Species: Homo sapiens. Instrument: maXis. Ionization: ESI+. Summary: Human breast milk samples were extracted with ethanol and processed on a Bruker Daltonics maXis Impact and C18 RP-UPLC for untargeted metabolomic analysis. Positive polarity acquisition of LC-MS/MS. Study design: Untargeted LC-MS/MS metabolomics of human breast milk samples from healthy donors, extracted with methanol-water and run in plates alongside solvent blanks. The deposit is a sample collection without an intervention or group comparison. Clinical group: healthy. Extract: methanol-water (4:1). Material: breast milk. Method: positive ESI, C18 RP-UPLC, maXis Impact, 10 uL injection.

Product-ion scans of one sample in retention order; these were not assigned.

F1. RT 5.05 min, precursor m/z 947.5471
115.087 17
183.149 27
198.123 19
211.145 18
226.117 100
245.122 15
268.164 14
323.175 20
340.187 15
354.177 19

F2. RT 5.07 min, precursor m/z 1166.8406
183.148 60
211.142 37
212.144 26
226.117 100
436.256 50
624.367 22
640.382 30
697.368 20
952.544 20
1059.606 26

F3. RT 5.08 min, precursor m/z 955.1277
86.097 25
110.068 21
115.088 21
183.147 56
198.121 32
211.142 62
212.143 22
226.117 100
323.170 45
624.372 24

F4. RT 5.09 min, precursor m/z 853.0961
169.133 21
183.149 54
198.125 33
211.144 36
217.135 19
226.118 100
226.152 23
245.126 21
323.171 27
354.179 20

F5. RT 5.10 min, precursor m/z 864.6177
86.094 24
169.129 22
183.148 59
211.144 65
226.117 100
226.153 36
268.162 24
323.166 26
340.171 21
550.326 21

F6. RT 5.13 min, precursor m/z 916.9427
183.149 48
198.123 17
211.143 44
226.116 100
323.169 21
354.175 24
436.256 23
453.240 17
624.375 25
640.379 29

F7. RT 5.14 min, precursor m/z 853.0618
110.069 23
115.084 18
183.147 43
198.124 18
211.143 58
217.132 25
226.118 100
323.171 21
436.255 17
507.217 17

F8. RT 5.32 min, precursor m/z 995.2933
169.132 25
183.150 51
211.141 21
226.118 100
233.127 18
268.167 19
311.174 18
324.181 19
354.180 27
487.294 19

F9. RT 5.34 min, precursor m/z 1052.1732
101.071 29
183.148 62
198.123 36
203.122 34
211.143 34
226.116 100
323.171 35
354.176 34
436.256 32
624.370 34

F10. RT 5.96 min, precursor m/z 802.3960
152.071 12
170.077 12
220.035 19
337.275 100
338.275 17
538.297 17
556.304 65
557.309 17
586.327 13
766.379 10

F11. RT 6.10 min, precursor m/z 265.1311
149.009 2
160.989 2
199.113 2
211.101 12
212.107 7
229.111 22
230.115 4
247.121 46
248.125 7
265.131 100

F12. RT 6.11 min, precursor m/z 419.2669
211.098 11
212.103 2
229.109 20
230.113 3
247.121 53
248.124 7
265.132 100
266.133 13
283.144 14
419.268 3

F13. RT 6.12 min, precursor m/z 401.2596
119.003 4
211.100 16
229.074 4
229.110 18
247.123 50
248.122 10
249.156 8
265.131 100
266.135 9
283.140 9

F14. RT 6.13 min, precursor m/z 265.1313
117.002 4
155.036 5
201.074 3
211.100 27
229.111 26
231.111 4
247.121 76
248.120 18
253.916 4
265.132 100

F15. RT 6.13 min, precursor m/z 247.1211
110.973 33
122.081 23
133.062 20
148.084 19
162.022 18
211.096 56
229.109 37
231.059 21
233.087 16
247.123 100

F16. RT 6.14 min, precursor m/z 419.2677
141.991 5
211.097 12
229.107 24
247.121 69
248.132 8
265.131 100
266.133 19
283.141 13
339.212 5
419.273 4

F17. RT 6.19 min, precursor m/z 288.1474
144.072 8
174.129 10
178.977 7
190.959 8
214.158 6
229.111 13
247.118 51
251.119 8
265.131 100
266.916 6

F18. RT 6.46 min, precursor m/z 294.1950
106.034 11
130.997 25
149.013 10
167.021 28
190.963 9
223.048 10
257.142 28
258.145 10
275.154 100
276.155 23

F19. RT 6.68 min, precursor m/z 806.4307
152.071 11
341.306 86
342.308 18
482.316 8
542.328 14
560.335 100
561.341 35
591.345 11
608.354 10
806.424 9

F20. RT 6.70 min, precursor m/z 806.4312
140.071 17
152.069 33
294.074 11
341.303 100
342.309 28
542.319 24
560.336 99
561.331 35
590.340 15
608.352 15

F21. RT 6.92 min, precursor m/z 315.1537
105.034 9
149.058 32
150.062 7
193.070 4
235.060 4
239.129 19
257.143 27
275.153 100
276.155 12
293.166 34

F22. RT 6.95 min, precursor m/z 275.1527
151.024 2
201.076 2
203.072 1
239.132 13
240.133 3
241.111 2
241.165 3
257.141 30
258.143 6
275.152 100

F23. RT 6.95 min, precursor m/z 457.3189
239.131 10
257.142 23
275.152 100
276.156 11
277.184 6
278.186 3
293.163 45
294.164 5
311.171 6

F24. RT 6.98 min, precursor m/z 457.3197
239.130 11
257.141 20
258.144 3
275.153 100
276.156 15
277.150 3
277.187 7
293.163 36
294.166 4
311.173 6

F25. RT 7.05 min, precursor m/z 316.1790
105.031 14
149.058 35
239.130 14
257.141 35
275.153 100
276.150 21
293.160 40
294.163 8
309.151 9
311.172 8

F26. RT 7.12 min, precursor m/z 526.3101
104.105 19
124.998 10
173.023 5
184.071 100
185.075 10
267.262 6
341.303 41
342.305 8
465.237 15
524.367 6

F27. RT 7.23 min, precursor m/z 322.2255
112.031 13
131.001 25
149.013 55
167.023 46
185.031 10
223.047 16
267.163 14
285.172 36
303.185 100
304.188 18

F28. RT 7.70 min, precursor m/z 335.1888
128.984 9
131.000 11
134.996 11
174.992 15
199.002 10
213.036 9
245.113 9
317.180 75
318.178 13
335.189 100

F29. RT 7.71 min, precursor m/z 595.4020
301.197 5
317.180 80
318.180 10
319.156 5
319.200 4
335.190 100
336.192 30
337.167 5
337.196 5
368.212 4

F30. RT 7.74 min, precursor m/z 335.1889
122.975 12
130.998 24
151.005 11
189.042 10
205.014 12
297.145 12
317.179 100
318.182 10
319.187 9
335.190 90

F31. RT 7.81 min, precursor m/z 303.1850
92.991 5
109.100 5
141.027 7
197.051 6
261.122 5
263.096 5
267.165 29
269.165 7
285.174 35
303.183 100

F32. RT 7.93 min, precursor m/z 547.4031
140.066 13
293.181 19
311.190 100
312.190 10
314.277 11
329.201 54
350.245 7
350.759 7
528.466 8
545.373 8

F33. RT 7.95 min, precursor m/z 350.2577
95.086 13
109.100 13
131.002 28
167.026 16
223.054 16
295.195 22
313.204 23
313.271 15
331.216 100
332.220 13

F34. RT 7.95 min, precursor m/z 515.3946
112.028 26
223.050 44
231.143 47
295.197 26
331.217 100
332.221 27
350.257 73
350.758 36
387.240 52
405.253 26

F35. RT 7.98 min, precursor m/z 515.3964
149.012 22
167.023 33
223.048 70
231.141 37
313.207 24
331.215 100
332.217 25
350.260 56
387.241 60
405.255 33

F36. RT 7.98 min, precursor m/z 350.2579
130.998 14
149.015 20
167.022 36
223.044 16
257.246 14
295.191 40
313.206 51
313.276 25
331.215 100
332.221 16

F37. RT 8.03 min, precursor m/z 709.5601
121.038 3
285.113 3
343.197 7
353.267 100
354.267 21
361.200 4
363.265 7
379.280 66
380.284 20
381.280 4

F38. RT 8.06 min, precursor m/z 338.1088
116.984 25
132.994 26
159.001 35
170.994 36
177.022 48
177.041 39
185.018 28
189.011 38
213.003 26
319.189 100

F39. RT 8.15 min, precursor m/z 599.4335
319.195 20
320.195 2
337.206 100
338.211 20
339.212 5
355.219 15
356.218 2

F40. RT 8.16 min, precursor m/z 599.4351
319.196 21
320.194 2
321.228 4
337.205 100
338.211 16
339.215 2
355.216 25
356.218 4

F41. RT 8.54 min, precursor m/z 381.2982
130.999 47
153.021 31
157.013 30
170.993 40
174.991 72
185.010 89
189.004 100
190.999 38
199.026 30
203.021 60

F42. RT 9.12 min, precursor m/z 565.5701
281.300 24
282.281 100
283.279 34
299.307 23
309.326 39
310.314 88
311.315 13
327.336 20
424.317 7
565.576 9

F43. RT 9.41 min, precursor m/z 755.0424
184.073 100
255.157 4
361.277 10
363.293 8
447.285 6
447.320 6
505.331 5
563.373 6
570.528 5
679.461 7

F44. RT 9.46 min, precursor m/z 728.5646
121.102 6
184.074 100
263.233 5
337.274 37
338.277 5
339.289 39
340.296 6
367.312 5
390.277 9
392.290 10

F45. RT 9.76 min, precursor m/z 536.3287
177.008 14
253.043 49
254.042 12
271.056 18
282.281 38
307.111 10
309.106 76
365.166 100
366.178 17
383.183 17

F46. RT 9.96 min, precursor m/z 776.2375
223.065 32
225.043 24
285.011 25
299.062 53
355.071 100
356.071 28
357.068 24
359.030 44
371.102 28
429.089 24

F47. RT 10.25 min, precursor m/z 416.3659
123.078 3
150.067 24
151.075 100
152.081 17
164.089 3
177.093 4
191.108 28
192.111 6
205.123 5
416.367 24

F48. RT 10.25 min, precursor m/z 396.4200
95.086 7
101.062 8
172.171 10
173.014 6
174.993 5
222.873 6
225.068 6
256.264 11
394.353 13
396.424 100

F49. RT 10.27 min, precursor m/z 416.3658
123.080 6
150.067 24
151.075 100
152.080 11
163.076 4
177.091 10
191.106 36
192.110 5
205.122 4
416.364 25

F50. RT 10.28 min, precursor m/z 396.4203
144.137 18
149.010 6
172.169 4
196.873 4
201.198 4
284.303 4
394.350 5
396.421 100

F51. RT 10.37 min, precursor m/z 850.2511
167.054 17
223.066 25
285.012 21
299.062 61
355.071 100
356.070 36
357.069 21
359.031 39
371.101 35
429.091 24
